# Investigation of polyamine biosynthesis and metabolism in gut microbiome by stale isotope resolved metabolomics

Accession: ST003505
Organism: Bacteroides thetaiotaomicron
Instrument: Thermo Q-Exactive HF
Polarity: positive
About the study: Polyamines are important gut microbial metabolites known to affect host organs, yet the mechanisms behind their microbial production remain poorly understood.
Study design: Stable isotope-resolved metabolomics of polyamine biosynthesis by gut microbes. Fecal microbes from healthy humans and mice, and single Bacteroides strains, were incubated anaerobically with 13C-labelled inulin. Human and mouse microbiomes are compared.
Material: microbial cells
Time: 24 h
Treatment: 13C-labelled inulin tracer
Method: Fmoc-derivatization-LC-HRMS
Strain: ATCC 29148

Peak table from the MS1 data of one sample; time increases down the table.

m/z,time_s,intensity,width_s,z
236.5647,539,1.3e6,10,2
154.5220,539,1.2e6,7,-
453.2383,540,5.8e6,10,1
189.0394,540,3.8e6,8,1
446.4204,540,2.3e6,10,1
166.0301,540,2.2e6,9,2
167.0855,540,2.1e6,9,1
733.6198,540,1.7e6,7,1
178.5571,540,1.7e6,10,2
391.2841,540,1.6e6,9,1
222.0403,540,1.1e6,4,2
194.0727,540,8.0e5,10,-
158.0439,540,3.3e6,11,-
398.2414,540,2.7e6,10,1
367.1177,540,2.0e6,9,1
146.5359,540,1.5e6,8,-
315.1014,540,1.1e6,7,2
427.1259,540,1.1e6,7,-
540.1672,540,8.6e5,7,2
434.1331,540,7.9e5,4,2
414.2152,540,7.3e5,9,-
243.5725,540,7.2e5,8,2
286.5861,540,7.1e5,8,-
223.0591,541,2.3e6,7,2
176.0545,541,1.1e6,10,-
76.0399,541,1.1e6,9,-
228.1201,542,1.1e6,8,2
314.3416,543,2.6e6,9,1
199.0294,543,7.3e5,21,-
393.2858,543,6.6e6,10,1
309.3263,543,4.3e6,10,1
125.9864,543,2.1e6,28,-
179.0769,543,1.0e6,14,-
711.2365,543,8.3e5,7,2
102.0342,544,6.8e6,5,-
548.2754,544,4.6e6,10,1
113.9640,544,2.9e6,16,-
542.6715,544,2.4e6,6,2
493.1374,544,1.5e6,6,2
81.5212,544,1.3e6,10,-
421.3176,544,1.2e6,9,-
570.2575,544,1.0e6,8,-
122.5473,544,9.5e5,4,-
111.5411,544,8.9e5,5,-
733.2154,544,8.0e5,7,-
158.5456,544,7.7e5,7,-
303.0785,544,7.5e5,8,-
597.2591,544,7.4e5,10,-
118.0865,544,2.1e6,5,-
102.5095,544,1.2e6,24,-
455.3517,544,9.4e5,12,1
457.3675,545,5.0e6,9,1
728.2306,545,1.0e6,5,2
374.1060,546,4.5e6,9,2
426.3213,546,2.6e6,9,2
302.5768,546,1.9e6,8,-
97.9918,546,1.4e6,18,-
512.3946,546,9.9e5,7,-
747.2032,546,9.3e5,8,1
163.0390,546,8.9e5,28,-
305.1132,546,8.7e5,8,-
849.4177,546,7.3e5,9,1
194.0483,546,3.2e6,8,1
483.1914,546,2.8e6,9,1
426.0455,546,2.4e6,9,1
421.3463,546,2.3e6,9,1
559.6656,546,2.2e6,7,2
104.0532,546,1.7e6,9,-
328.1365,546,1.4e6,8,-
235.0589,546,1.3e6,10,2
146.0448,546,7.9e5,9,-
270.3154,546,7.5e5,8,-
391.0997,547,3.4e6,8,2
414.0950,547,2.0e6,9,1
745.2245,547,8.1e5,5,2
133.0319,547,5.6e6,9,-
394.1084,547,2.4e6,8,1
226.5553,547,2.1e6,10,-
576.6593,547,1.3e6,5,2
452.1166,547,1.2e6,9,1
325.0876,547,1.0e6,10,2
445.2120,547,8.6e5,9,1
152.0706,547,7.7e5,7,-
214.5455,548,4.0e6,9,2
158.0029,548,2.9e6,33,-
176.0376,548,1.1e6,8,-
434.0488,548,9.7e5,15,1
510.1314,548,7.3e5,8,2
213.5264,549,1.7e6,8,2
223.5509,549,1.4e6,9,2
113.9640,549,3.0e6,5,-
211.0572,549,1.9e6,9,-
340.3210,549,1.8e6,11,-
202.0519,549,1.6e6,10,2
213.0544,549,7.4e5,9,-
444.1859,549,7.2e5,9,-
226.0536,550,6.8e6,10,-
342.3276,550,1.9e6,9,-
167.0128,550,1.8e6,29,-
344.3344,550,1.2e6,8,-
581.2203,550,1.2e6,7,2
343.3312,550,1.0e6,8,-
180.5545,550,8.6e5,18,-
419.3136,550,8.3e5,8,2
341.3245,550,7.4e5,9,-
205.5404,550,7.3e5,5,-
102.0342,550,4.9e6,13,-
110.0203,550,4.2e6,23,-
82.5377,550,2.5e6,49,-
94.0455,550,1.9e6,24,-
100.0332,550,7.8e5,27,-
376.7968,551,2.0e6,10,-
412.6426,551,1.6e6,6,2
564.2262,551,1.0e6,7,2
145.0353,551,7.9e5,31,-
395.6481,551,7.8e5,7,2
98.5125,552,7.1e6,18,-
203.0525,552,1.1e6,9,1
395.6601,552,2.5e6,7,2
256.6014,552,2.0e6,7,2
245.0935,552,8.0e5,5,-
752.3651,553,7.0e6,15,1
372.3472,553,2.5e6,14,1
247.5962,553,2.5e6,7,2
376.2951,553,3.6e6,13,-
113.9640,553,3.1e6,4,-
484.4362,553,2.0e6,9,1
386.3628,553,1.6e6,9,-
375.1136,553,1.0e6,7,2
295.1177,553,8.1e5,12,-
431.1601,554,3.9e6,12,1
236.0881,554,1.6e6,5,2
396.6557,554,1.2e6,5,2
434.1848,554,8.1e5,5,2
219.0729,555,5.4e6,6,2
210.0676,555,4.5e6,6,2
119.0857,555,3.1e6,12,1
433.2413,555,2.5e6,12,-
135.0805,555,2.1e6,9,-
279.2319,555,1.7e6,8,1
230.5809,555,1.2e6,4,2
218.0539,555,9.5e5,6,2
359.1277,555,8.6e5,5,-
358.1198,555,8.4e5,7,-
340.1544,556,3.3e6,7,1
362.1361,556,1.6e6,10,-
297.2424,556,1.2e6,19,1
123.0405,556,1.2e6,19,-
440.1616,556,8.2e5,3,2
118.0653,556,3.8e6,2,-
162.0761,556,2.4e6,7,1
374.3629,556,2.4e6,16,-
281.1383,556,2.0e6,12,1
402.6330,556,1.7e6,4,2
253.5729,556,1.4e6,8,2
608.7389,556,9.7e5,10,1
91.0547,557,3.7e6,3,-
352.1542,557,2.4e6,11,-
481.0844,557,1.0e6,6,-
619.7375,557,7.7e5,3,-
774.3471,557,3.7e6,4,1
369.1300,557,1.7e6,7,2
460.2690,557,1.6e6,12,-
446.1384,557,1.3e6,3,2
241.0458,557,1.1e6,4,-
174.0762,557,8.5e5,9,-
412.6356,558,4.4e6,6,2
604.2414,558,1.6e6,6,-
199.1077,559,1.1e6,8,-
119.0897,559,8.9e5,10,-
330.1100,559,8.0e5,8,-
353.1576,559,7.6e5,7,-
395.2328,559,6.3e6,17,1
543.2278,559,2.0e6,6,1
173.1286,559,1.4e6,5,-
199.1441,559,1.3e6,17,-
699.3066,559,1.2e6,4,-
625.7150,559,1.2e6,19,-
524.2182,559,9.4e5,10,-
89.0796,559,8.5e5,57,-
582.2596,560,6.3e6,6,1
384.1787,560,1.7e6,10,-
374.1861,560,1.2e6,16,-
839.7962,560,1.0e6,8,-
700.3091,560,9.1e5,3,-
395.1965,560,5.8e6,7,1
872.2954,560,3.0e6,10,-
288.2533,560,2.3e6,7,-
417.1788,560,2.2e6,5,-
224.1280,560,1.3e6,7,-
427.1113,560,9.4e5,5,-
146.0600,561,6.3e6,11,1
444.1915,561,6.3e6,15,-
427.1992,561,5.5e6,11,-
430.1747,561,4.3e6,10,-
383.1961,561,3.2e6,8,1
474.2082,561,2.3e6,15,-
106.7893,561,2.1e6,11,-
106.7915,561,1.5e6,12,-
179.0708,561,1.5e6,11,-
